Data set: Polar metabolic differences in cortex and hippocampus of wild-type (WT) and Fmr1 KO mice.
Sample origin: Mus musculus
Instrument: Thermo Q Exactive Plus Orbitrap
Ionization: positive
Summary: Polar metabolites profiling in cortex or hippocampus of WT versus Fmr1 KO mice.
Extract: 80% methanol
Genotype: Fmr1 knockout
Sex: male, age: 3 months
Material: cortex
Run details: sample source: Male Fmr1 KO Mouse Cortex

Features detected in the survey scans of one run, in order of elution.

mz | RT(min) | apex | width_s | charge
217.122 | 1.87 | 1.3e5 | 17 | -
181.122 | 1.87 | 1.2e5 | 20 | -
217.107 | 1.87 | 1.2e5 | 15 | -
251.185 | 1.87 | 1.2e5 | 10 | -
468.308 | 1.87 | 1.1e5 | 17 | -
95.050 | 1.87 | 1.1e5 | 29 | -
221.153 | 1.87 | 1.0e5 | 22 | -
494.324 | 1.87 | 1.0e5 | 19 | -
185.117 | 1.87 | 1.0e5 | 13 | -
212.087 | 1.87 | 9.4e4 | 15 | -
212.201 | 1.87 | 9.1e4 | 7 | -
145.101 | 1.87 | 8.8e4 | 22 | -
320.230 | 1.87 | 7.8e4 | 9 | -
121.065 | 1.87 | 7.4e4 | 29 | -
205.159 | 1.87 | 7.4e4 | 10 | -
99.081 | 1.87 | 7.4e4 | 12 | -
115.054 | 1.87 | 6.1e4 | 15 | -
173.081 | 1.87 | 6.0e4 | 7 | -
277.180 | 1.87 | 5.7e4 | 13 | -
265.180 | 1.87 | 5.5e4 | 15 | -
97.065 | 1.90 | 3.6e5 | 19 | -
230.211 | 1.90 | 2.9e5 | 13 | -
121.101 | 1.90 | 2.3e5 | 22 | -
288.253 | 1.90 | 2.0e5 | 17 | -
101.060 | 1.90 | 2.0e5 | 23 | -
169.086 | 1.90 | 2.0e5 | 15 | -
311.206 | 1.90 | 1.8e5 | 10 | -
149.060 | 1.90 | 1.8e5 | 16 | -
115.076 | 1.90 | 1.7e5 | 16 | -
230.248 | 1.90 | 1.6e5 | 16 | -
107.086 | 1.90 | 1.6e5 | 25 | -
149.096 | 1.90 | 1.5e5 | 26 | -
177.127 | 1.90 | 1.5e5 | 20 | -
211.133 | 1.90 | 1.5e5 | 20 | -
109.065 | 1.90 | 1.5e5 | 22 | -
372.310 | 1.90 | 1.4e5 | 15 | -
151.112 | 1.90 | 1.4e5 | 22 | -
158.100 | 1.90 | 1.2e5 | 6 | -
325.222 | 1.90 | 9.2e4 | 10 | -
342.248 | 1.90 | 9.1e4 | 10 | -
